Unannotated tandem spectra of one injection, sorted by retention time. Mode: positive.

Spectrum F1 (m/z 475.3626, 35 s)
pk 475.3634 999
pk 376.2609 716
pk 415.2091 362
pk 100.1131 75
pk 293.1872 51
pk 119.0841 31
pk 413.9299 30
pk 302.1892 29
pk 376.3376 22
pk 120.0837 16

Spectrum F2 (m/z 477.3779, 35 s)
pk 477.3767 999
pk 376.2602 666
pk 102.1300 451
pk 417.2009 63
pk 378.2667 60
pk 377.2522 59
pk 193.1044 57
pk 60.0830 47
pk 102.0967 41
pk 297.1241 35
pk 101.0716 21
pk 100.1152 20
pk 238.1084 16
pk 195.0509 14

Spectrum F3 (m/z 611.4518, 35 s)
pk 611.4525 999
pk 376.2597 537
pk 219.1760 323
pk 555.1032 42
pk 344.1790 25
pk 203.1419 21
pk 551.1886 21
pk 292.2134 20
pk 236.1611 18
pk 236.1968 14
pk 386.1883 12
pk 377.8977 12

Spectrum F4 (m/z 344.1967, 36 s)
pk 59.0635 999
pk 286.1441 576
pk 344.1973 544
pk 85.0318 399
pk 201.0542 276
pk 285.2006 199
pk 327.0775 147
pk 135.0445 147
pk 327.1971 97
pk 115.0524 94
pk 242.9509 60
pk 171.0463 56
pk 300.0201 56
pk 98.9850 53
pk 263.1982 31
pk 251.0547 31
pk 60.0836 25
pk 327.0083 23
pk 143.0523 23
pk 291.2330 22
pk 251.0067 20

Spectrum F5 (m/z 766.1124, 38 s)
pk 376.2608 999
pk 302.1866 481
pk 704.1290 230
pk 293.1797 214
pk 376.2814 210
pk 705.6889 173
pk 292.2044 158
pk 275.1754 144
pk 662.0425 112
pk 646.0900 110
pk 736.0770 59
pk 218.1290 32

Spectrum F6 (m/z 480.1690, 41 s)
pk 195.0354 999
pk 286.1423 236
pk 407.1036 149
pk 116.9696 143
pk 463.1617 137
pk 383.9617 59
pk 480.1730 57
pk 201.0536 33
pk 398.2352 31
pk 134.9785 30
pk 417.9660 25

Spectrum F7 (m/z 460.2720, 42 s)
pk 460.2658 999
pk 415.2114 706
pk 119.0870 703
pk 135.0773 189
pk 195.0445 181
pk 415.2367 132
pk 338.9667 120
pk 419.1191 67
pk 129.0537 37

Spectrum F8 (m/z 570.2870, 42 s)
pk 195.0364 999
pk 570.2869 757
pk 116.9685 150
pk 376.2606 23
pk 134.9791 22

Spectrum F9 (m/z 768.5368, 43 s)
pk 376.2590 999
pk 393.2861 671
pk 768.5370 185
pk 751.5081 90

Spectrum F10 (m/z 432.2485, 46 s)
pk 387.1947 999
pk 331.1313 796
pk 432.2478 623
pk 391.1615 547
pk 196.0376 354
pk 390.9728 286
pk 238.0862 240
pk 415.2086 239
pk 116.9689 217
pk 195.0345 215
pk 237.0814 200
pk 175.0155 182
pk 275.0677 171
pk 304.8596 164
pk 119.0854 138
pk 396.3010 115
pk 414.3130 88
pk 232.9730 88
pk 231.0781 66
pk 238.1549 56
pk 397.1831 43
pk 306.8713 38
pk 159.0121 36
pk 83.0488 33
pk 117.9703 31
pk 387.1656 28
pk 334.9039 26
pk 306.8824 25

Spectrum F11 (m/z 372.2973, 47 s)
pk 372.3018 999
pk 196.0415 199
pk 195.0371 190
pk 116.9684 142
pk 316.1364 108
pk 313.2324 107
pk 355.1107 98
pk 117.9719 96
pk 331.0493 91
pk 355.0128 82
pk 238.0922 73
pk 85.0311 65
pk 330.0117 63
pk 207.0433 29
pk 86.0324 26
pk 268.9474 25
pk 311.9977 24
pk 210.1935 22
pk 354.0495 22
pk 337.2352 21
pk 59.0662 21
pk 269.9580 19
pk 134.9747 18
pk 123.0838 17
pk 192.9000 16
pk 161.0475 15
pk 313.1487 14
pk 293.9979 13

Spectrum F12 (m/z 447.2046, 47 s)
pk 447.2042 999
pk 353.1858 212
pk 391.1454 126
pk 165.0309 97
pk 297.1249 75
pk 195.0376 73
pk 241.0609 56
pk 331.1363 54
pk 391.1040 38
pk 405.9515 36
pk 429.0123 31
pk 429.3489 27
pk 387.1983 27
pk 147.1176 23
pk 253.0869 22
pk 332.1283 18
pk 116.9736 14
pk 343.0157 10
pk 175.0185 10
pk 230.8958 9
pk 199.0147 8
pk 143.1015 7

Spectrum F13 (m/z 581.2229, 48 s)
pk 195.0359 999
pk 581.2280 890
pk 116.9696 110
pk 295.1070 72
pk 537.2479 48
pk 253.0961 46
pk 463.2105 40
pk 297.1281 25
pk 563.2266 21
pk 371.0529 21

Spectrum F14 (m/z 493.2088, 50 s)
pk 451.1660 999
pk 493.2095 492
pk 395.1024 367
pk 331.1302 347
pk 377.0895 142
pk 387.1921 112
pk 433.1543 108
pk 175.0165 70
pk 195.0342 47
pk 339.0368 45
pk 387.2055 44
pk 231.0818 43
pk 181.0266 39
pk 369.1750 37
pk 165.0293 34
pk 321.0248 26
pk 117.0216 25
pk 313.1164 22
pk 227.0377 22

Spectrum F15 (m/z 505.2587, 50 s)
pk 505.2524 999
pk 449.1425 177
pk 195.0360 175
pk 393.0878 134
pk 444.9829 84
pk 486.9908 79
pk 254.9844 76
pk 447.2056 76
pk 235.0609 73
pk 393.0983 71
pk 383.9836 70
pk 337.0197 66
pk 59.0644 49
pk 400.9919 48
pk 445.0038 25
pk 393.0797 24

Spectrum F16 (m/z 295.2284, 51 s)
pk 237.0839 999
pk 195.0363 790
pk 277.2198 619
pk 116.9688 614
pk 222.1246 415
pk 217.1925 171
pk 259.2188 150
pk 253.0961 148
pk 216.9483 137
pk 151.1121 114
pk 133.0999 107
pk 127.0862 105
pk 225.0984 105
pk 97.0702 92
pk 196.0421 65
pk 119.0875 38

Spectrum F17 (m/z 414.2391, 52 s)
pk 414.2384 999
pk 313.1157 190
pk 369.1835 187
pk 372.9469 113
pk 353.9333 110
pk 354.0328 73
pk 233.9919 60
pk 195.0460 54

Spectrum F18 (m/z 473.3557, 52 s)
pk 195.0354 999
pk 279.0986 514
pk 387.1909 513
pk 175.0201 276
pk 473.3512 255
pk 455.3484 250
pk 331.1337 214
pk 116.9686 183
pk 409.1743 105
pk 409.1971 105
pk 331.1564 95
pk 59.0634 60
pk 59.0679 20

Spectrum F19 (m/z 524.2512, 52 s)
pk 451.1646 999
pk 395.1035 190
pk 331.1302 157
pk 524.2529 107
pk 387.1910 93
pk 433.1536 73
pk 377.0911 68
pk 507.2286 28
pk 339.0415 23

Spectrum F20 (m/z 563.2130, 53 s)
pk 195.0347 999
pk 563.2055 359
pk 116.9666 125
pk 369.0345 97
pk 59.0641 89
pk 116.9759 55
pk 503.2051 38

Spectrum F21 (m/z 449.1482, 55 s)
pk 393.0846 999
pk 449.1470 631
pk 337.0215 624
pk 244.8157 45
pk 195.0391 40
pk 83.0539 35

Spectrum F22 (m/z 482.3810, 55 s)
pk 195.0355 999
pk 426.1172 505
pk 447.3439 269
pk 429.3313 229
pk 116.9672 218
pk 425.1106 157
pk 482.3806 134
pk 387.3336 120
pk 465.3682 98
pk 429.3495 79
pk 370.0518 59
pk 370.1863 59
pk 288.2556 52
pk 411.3268 46
pk 181.0254 46
pk 381.1364 45
pk 196.0447 43
pk 152.9890 38
pk 331.2640 28
pk 106.0866 24

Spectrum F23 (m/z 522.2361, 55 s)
pk 449.1513 999
pk 393.0824 354
pk 522.2319 232
pk 337.0237 205
pk 505.2145 171
pk 260.9982 99
pk 393.1045 78
pk 83.0499 51
pk 261.0160 33

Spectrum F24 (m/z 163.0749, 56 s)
pk 105.0343 999
pk 163.0732 659
pk 77.0414 601
pk 51.0288 74
pk 145.0060 47
pk 53.0399 38
pk 53.0503 33
pk 50.0209 23

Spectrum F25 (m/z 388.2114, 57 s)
pk 315.1342 999
pk 388.2140 749
pk 371.2023 442
pk 371.2314 320
pk 371.1898 308
pk 195.0368 238
pk 231.0842 227
pk 196.0399 119
pk 194.0403 119
pk 116.9730 104
pk 175.0235 85
pk 133.0858 74
pk 116.9628 46

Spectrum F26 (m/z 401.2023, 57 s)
pk 401.1969 999
pk 59.0644 278
pk 341.0936 115
pk 356.1643 59
pk 60.0878 12

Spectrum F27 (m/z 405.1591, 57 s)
pk 349.0940 999
pk 195.0362 340
pk 293.0337 295
pk 405.1577 282
pk 175.0151 111
pk 116.9675 60

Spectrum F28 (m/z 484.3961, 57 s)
pk 449.3580 999
pk 431.3513 851
pk 467.3758 761
pk 403.3548 713
pk 413.3413 484
pk 395.3294 146
pk 291.2308 94
pk 131.0861 84
pk 333.2694 67
pk 447.9546 39
pk 195.0345 38
pk 307.2595 32
pk 283.2301 31
pk 196.0349 26

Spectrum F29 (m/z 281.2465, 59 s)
pk 281.2429 999
pk 95.0915 498
pk 57.0754 429
pk 239.1269 351
pk 145.1140 273
pk 127.0853 192
pk 123.1174 189
pk 263.2425 184
pk 55.0586 126
pk 105.0754 116
pk 98.9821 113
pk 97.0993 112
pk 245.2372 89
pk 138.0276 67
pk 84.0980 52
pk 79.0559 50

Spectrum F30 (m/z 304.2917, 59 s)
pk 256.2604 999
pk 91.0573 914
pk 212.2378 454
pk 58.0697 357
pk 287.1487 106

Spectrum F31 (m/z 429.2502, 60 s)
pk 371.0517 999
pk 429.2481 724
pk 59.0633 475
pk 329.0006 276
pk 268.9536 199
pk 195.0340 85
pk 59.0843 70
pk 116.9637 33

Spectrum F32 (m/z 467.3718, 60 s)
pk 431.3456 999
pk 467.3667 879
pk 413.3323 627
pk 403.3549 563
pk 407.1555 510
pk 449.3597 446
pk 195.0373 232
pk 450.1582 179
pk 394.0807 167
pk 351.0963 158
pk 273.0137 139
pk 347.1520 105
pk 175.0134 74
pk 57.0727 64
pk 393.0865 56
pk 271.2406 46
pk 163.1433 36

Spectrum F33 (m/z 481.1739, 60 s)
pk 481.1727 999
pk 425.1131 837
pk 195.0417 320
pk 369.1908 109
pk 165.0309 96
pk 313.1194 81
pk 369.0435 54
pk 181.0233 43
pk 213.0905 41
pk 83.0496 36
pk 55.0623 26
pk 331.1362 19

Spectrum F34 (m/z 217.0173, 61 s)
pk 217.0186 999
pk 158.0139 122
pk 98.9771 81
pk 155.0712 22
pk 200.1985 8
pk 137.0582 7

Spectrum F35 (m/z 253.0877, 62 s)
pk 195.0360 999
pk 116.9682 779
pk 59.0638 406
pk 253.0891 95
pk 134.9780 36
pk 114.9535 26
pk 152.9906 25
pk 88.9376 24

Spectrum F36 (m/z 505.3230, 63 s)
pk 505.3224 999
pk 445.1395 101
pk 317.1754 57
pk 311.2047 56
pk 195.0329 56
pk 184.0777 22
pk 116.9737 17
pk 444.2330 17
pk 393.0808 16
pk 337.0150 15

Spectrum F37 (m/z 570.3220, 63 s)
pk 184.0724 999
pk 195.0355 374
pk 529.2172 190
pk 449.1472 100
pk 529.3155 78
pk 509.9478 53
pk 534.2485 47
pk 86.1026 44
pk 469.1883 44
pk 104.1091 43
pk 125.0012 40
pk 134.9774 35
pk 281.1022 34
pk 450.0031 29

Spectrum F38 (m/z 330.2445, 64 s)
pk 313.2188 999
pk 313.1438 946
pk 91.0559 816
pk 149.0257 806
pk 205.0906 508
pk 289.1507 293
pk 123.1191 115
pk 193.2024 96
pk 81.0741 93
pk 71.1006 87
pk 193.1893 72
pk 107.0921 71
pk 95.0888 67
pk 59.0618 53
pk 109.1035 36

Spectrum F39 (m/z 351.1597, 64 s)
pk 277.0844 999
pk 193.0644 501
pk 233.0562 428
pk 221.0934 175
pk 351.1639 98
pk 165.0869 67
pk 133.0316 60
pk 249.0871 41

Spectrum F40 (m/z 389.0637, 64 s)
pk 195.0359 999
pk 116.9688 353
pk 371.0538 147
pk 134.9801 48
pk 389.0642 47

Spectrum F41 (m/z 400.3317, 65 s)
pk 400.3303 999
pk 85.0339 139
pk 264.2713 126
pk 382.3131 114
pk 228.0454 88
pk 347.3126 72
pk 340.1729 72
pk 57.0746 44

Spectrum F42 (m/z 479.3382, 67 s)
pk 435.2554 999
pk 461.1996 712
pk 285.1688 373
pk 461.1823 356
pk 451.2061 235
pk 133.1013 170

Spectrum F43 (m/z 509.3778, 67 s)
pk 509.3782 999
pk 492.3889 132
pk 272.9681 98
pk 339.2501 82
pk 491.3596 66
pk 448.9803 63
pk 59.0665 34
pk 393.0864 29

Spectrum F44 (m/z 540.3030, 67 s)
pk 540.2971 999
pk 481.2254 448
pk 195.0338 76
pk 104.1066 56
pk 480.2680 24
pk 346.0239 20

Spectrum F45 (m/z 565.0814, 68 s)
pk 371.0529 999
pk 195.0355 266
pk 329.0062 165
pk 565.0824 57
pk 310.9961 48
pk 353.0435 46
pk 116.9677 40
pk 268.9504 27

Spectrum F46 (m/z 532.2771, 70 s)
pk 532.2789 999
pk 184.0723 254
pk 473.2012 193
pk 104.1087 74
pk 162.9468 31
pk 515.3528 28
pk 473.2241 18

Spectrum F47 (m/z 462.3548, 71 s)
pk 462.3522 999
pk 223.1701 421
pk 196.0409 279
pk 195.0401 209
pk 205.1592 190
pk 199.1459 47

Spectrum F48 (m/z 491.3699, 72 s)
pk 491.3659 999
pk 184.0711 300
pk 195.0357 277
pk 473.3851 127
pk 450.1571 25
pk 437.3297 24

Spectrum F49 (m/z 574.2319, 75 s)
pk 574.2335 999
pk 368.0704 205
pk 204.0430 152
pk 176.0117 127
pk 184.0714 56
pk 211.0506 44
pk 135.0204 40
pk 304.0904 33
pk 353.1958 29
pk 176.0294 20
pk 290.0812 20
pk 241.0667 18
pk 353.1777 14
pk 274.0834 13
pk 147.0194 7
pk 323.1739 7

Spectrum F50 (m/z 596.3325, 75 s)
pk 596.3343 999
pk 184.0727 583
pk 550.1643 62
pk 244.0331 38
pk 504.2636 31
pk 544.7794 25
pk 124.9990 24

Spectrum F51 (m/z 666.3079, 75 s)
pk 666.3052 999
pk 606.2880 519
pk 550.2640 250
pk 367.1946 215
pk 547.2136 131
pk 503.1876 84
pk 296.0647 64
pk 547.1921 52
pk 104.1088 30
pk 367.2167 29
pk 162.9469 29

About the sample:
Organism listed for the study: Homo sapiens/Rattus norvegicus
Sample: method: QTOF positive mode
Study: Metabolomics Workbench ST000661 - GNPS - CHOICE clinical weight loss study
